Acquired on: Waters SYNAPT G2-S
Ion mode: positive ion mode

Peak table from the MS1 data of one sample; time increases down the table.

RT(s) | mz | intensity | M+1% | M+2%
424 | 347.184 | 1.4e3 | - | -
424 | 414.269 | 9.4e2 | - | -
429 | 353.247 | 3.6e3 | - | -
429 | 277.217 | 3.4e3 | - | -
429 | 511.227 | 3.0e3 | - | -
429 | 523.286 | 1.9e3 | - | -
429 | 523.250 | 1.8e3 | - | -
429 | 435.238 | 1.5e3 | - | -
429 | 189.128 | 9.0e2 | - | -
429 | 217.196 | 6.9e2 | - | -
429 | 126.972 | 5.0e2 | - | -
433 | 325.163 | 2.0e3 | - | -
433 | 251.102 | 1.8e3 | - | -
433 | 303.158 | 1.7e3 | - | -
433 | 321.242 | 1.5e3 | - | -
433 | 329.174 | 1.4e3 | - | -
433 | 231.138 | 1.1e3 | - | -
436 | 467.225 | 3.4e3 | - | -
436 | 337.235 | 3.2e3 | - | -
436 | 535.251 | 2.8e3 | - | -
436 | 469.238 | 1.8e3 | - | -
436 | 419.241 | 1.6e3 | - | -
436 | 319.228 | 1.5e3 | - | -
436 | 483.257 | 7.9e2 | - | -
436 | 293.210 | 7.6e2 | - | -
441 | 493.239 | 8.0e2 | - | -
445 | 383.169 | 2.0e3 | - | -
445 | 495.256 | 1.7e3 | - | -
445 | 140.069 | 1.2e3 | - | -
445 | 485.269 | 1.1e3 | - | -
445 | 289.216 | 5.6e2 | - | -
445 | 347.220 | 3.6e2 | - | -
445 | 190.933 | 3.1e2 | - | -
450 | 465.209 | 3.5e3 | - | -
450 | 370.205 | 1.7e3 | - | -
450 | 271.188 | 1.3e3 | - | -
450 | 179.065 | 5.9e2 | - | -
453 | 507.257 | 2.5e3 | - | -
453 | 457.279 | 2.3e3 | - | -
453 | 419.204 | 2.3e3 | - | -
453 | 339.251 | 1.8e3 | - | -
453 | 519.255 | 8.3e2 | - | -
453 | 504.273 | 5.0e2 | - | -
453 | 273.168 | 2.9e2 | - | -
458 | 405.225 | 2.2e3 | - | -
458 | 464.283 | 1.4e3 | 41 | -
458 | 497.270 | 1.4e3 | - | -
458 | 356.280 | 7.3e2 | - | -
458 | 495.287 | 6.4e2 | - | -
458 | 175.112 | 4.8e2 | - | -
458 | 167.987 | 3.7e2 | - | -
458 | 140.962 | 2.6e2 | - | -
461 | 194.118 | 1.1e3 | - | -
461 | 143.960 | 6.8e2 | - | -
461 | 351.254 | 4.9e2 | - | -
461 | 116.972 | 3.4e2 | - | -
465 | 433.185 | 1.3e3 | - | -
465 | 138.980 | 3.3e2 | - | -
469 | 447.235 | 2.9e3 | - | -
469 | 228.269 | 2.8e3 | - | -
469 | 367.209 | 2.5e3 | - | -
469 | 491.261 | 1.7e3 | - | -
469 | 219.175 | 8.7e2 | - | -
469 | 383.179 | 2.1e2 | - | -
473 | 350.254 | 2.0e3 | 21 | -
473 | 329.230 | 1.8e3 | - | -
473 | 101.965 | 4.3e2 | - | -
473 | 311.124 | 2.3e2 | - | -
478 | 259.168 | 1.1e3 | - | -
478 | 140.996 | 4.1e2 | - | -
481 | 174.128 | 6.4e2 | - | -
481 | 300.326 | 5.7e2 | - | -
481 | 146.982 | 2.3e2 | - | -
486 | 337.235 | 3.0e3 | - | -
486 | 119.086 | 1.8e3 | - | -
486 | 239.163 | 1.6e3 | - | -
486 | 345.204 | 7.6e2 | - | -
486 | 285.206 | 7.0e2 | - | -
486 | 493.215 | 6.4e2 | - | -
486 | 143.982 | 5.0e2 | - | -
486 | 156.043 | 4.8e2 | - | -
486 | 133.930 | 3.0e2 | - | -
486 | 138.973 | 2.8e2 | - | -
489 | 307.188 | 2.2e3 | - | -
489 | 255.211 | 1.6e3 | - | -
489 | 253.142 | 1.5e3 | - | -
489 | 173.133 | 2.7e2 | - | -
493 | 142.986 | 4.7e2 | - | -
493 | 186.187 | 3.0e2 | - | -
493 | 289.125 | 2.7e2 | - | -
493 | 399.237 | 1.8e2 | - | -
497 | 375.214 | 1.2e3 | - | -
497 | 100.511 | 1.0e3 | - | -
497 | 367.246 | 8.9e2 | - | -
497 | 351.215 | 5.0e2 | - | -
497 | 100.013 | 2.0e2 | - | -
501 | 147.117 | 1.2e3 | - | -
501 | 249.183 | 8.9e2 | - | -
501 | 135.117 | 6.2e2 | - | -
501 | 207.111 | 2.4e2 | - | -
501 | 201.071 | 2.3e2 | - | -
501 | 167.058 | 1.9e2 | - | -
506 | 436.346 | 8.5e2 | - | -
506 | 102.955 | 6.5e2 | - | -
506 | 401.152 | 5.4e2 | - | -
506 | 321.205 | 5.1e2 | - | -
506 | 166.098 | 3.4e2 | - | -
506 | 107.061 | 1.9e2 | - | -
509 | 385.180 | 1.1e3 | 23 | -
509 | 243.885 | 7.3e2 | - | -
509 | 347.127 | 6.1e2 | - | -
509 | 220.113 | 5.2e2 | - | -
509 | 284.814 | 3.7e2 | - | -
509 | 135.970 | 3.3e2 | - | -
509 | 157.085 | 2.6e2 | - | -
509 | 140.987 | 2.5e2 | - | -
514 | 235.169 | 3.6e3 | - | -
514 | 115.965 | 2.9e3 | - | -
514 | 117.960 | 1.4e3 | - | -
514 | 293.209 | 8.3e2 | - | -
514 | 182.962 | 3.9e2 | - | -
514 | 119.958 | 3.0e2 | - | -
514 | 135.928 | 2.0e2 | - | -
517 | 124.965 | 2.4e3 | - | -
517 | 263.198 | 1.1e3 | - | -
517 | 383.183 | 4.1e2 | - | -
517 | 112.967 | 3.9e2 | - | -
517 | 123.092 | 3.3e2 | - | -
517 | 178.123 | 2.6e2 | - | -
521 | 141.984 | 2.6e3 | - | -
525 | 335.220 | 1.8e3 | - | -
525 | 269.209 | 1.8e3 | - | -
525 | 401.287 | 1.1e3 | - | -
525 | 245.880 | 2.9e2 | - | -
529 | 591.322 | 3.7e3 | - | -
529 | 149.024 | 2.9e3 | - | -
529 | 542.303 | 2.5e3 | - | -
529 | 577.366 | 1.6e3 | - | -
529 | 377.208 | 1.5e3 | - | -
529 | 165.992 | 8.8e2 | - | -
529 | 638.382 | 7.1e2 | - | -
529 | 279.193 | 5.9e2 | - | -
529 | 177.114 | 5.0e2 | - | -
534 | 277.215 | 1.2e3 | - | -
534 | 126.960 | 1.0e3 | - | -
534 | 215.889 | 5.1e2 | - | -
537 | 133.064 | 1.6e3 | - | -
537 | 645.393 | 1.1e3 | - | -
537 | 277.213 | 8.8e2 | - | -
537 | 508.383 | 6.1e2 | - | -
542 | 181.073 | 5.2e2 | - | -
545 | 226.159 | 3.6e3 | - | -
545 | 678.479 | 3.3e3 | - | -
545 | 321.240 | 1.2e3 | - | -
545 | 712.427 | 9.3e2 | - | -
545 | 185.115 | 4.8e2 | - | -
545 | 265.252 | 3.8e2 | - | -
549 | 313.214 | 2.7e3 | - | -
549 | 331.225 | 2.4e3 | - | -
549 | 550.432 | 1.7e3 | - | -
549 | 291.230 | 1.4e3 | - | -
549 | 624.376 | 4.9e2 | - | -
554 | 363.250 | 3.0e3 | - | -
554 | 350.267 | 2.9e3 | 29 | -
554 | 366.240 | 6.5e2 | - | -
554 | 140.992 | 5.4e2 | - | -
557 | 309.204 | 1.5e3 | - | -
557 | 399.214 | 1.2e3 | - | -
557 | 174.091 | 4.7e2 | - | -
557 | 315.230 | 4.6e2 | - | -
562 | 305.244 | 1.1e3 | - | -
562 | 345.239 | 7.8e2 | - | -
562 | 663.463 | 6.2e2 | - | -
562 | 667.403 | 5.6e2 | - | -
562 | 307.225 | 5.3e2 | - | -
562 | 385.178 | 5.2e2 | - | -
562 | 185.889 | 3.4e2 | - | -
566 | 579.349 | 1.3e3 | - | -
566 | 575.412 | 1.1e3 | - | -
566 | 459.306 | 1.0e3 | - | -
566 | 343.222 | 8.0e2 | - | -
566 | 343.073 | 6.8e2 | - | -
566 | 220.112 | 6.5e2 | - | -
566 | 367.245 | 5.5e2 | - | -
566 | 705.131 | 5.1e2 | - | -
566 | 136.049 | 4.3e2 | - | -
566 | 684.198 | 4.1e2 | - | -
566 | 126.067 | 2.2e2 | - | -
570 | 447.272 | 2.6e3 | - | -
570 | 184.889 | 2.0e3 | - | -
570 | 327.101 | 1.8e3 | - | -
570 | 664.518 | 8.7e2 | - | -
570 | 343.132 | 6.3e2 | - | -
570 | 239.090 | 6.3e2 | - | -
570 | 284.814 | 6.1e2 | - | -
570 | 332.331 | 5.5e2 | - | -
570 | 195.123 | 5.3e2 | - | -
570 | 706.133 | 5.2e2 | 63 | -
570 | 402.357 | 5.2e2 | - | -
570 | 365.104 | 5.0e2 | - | -
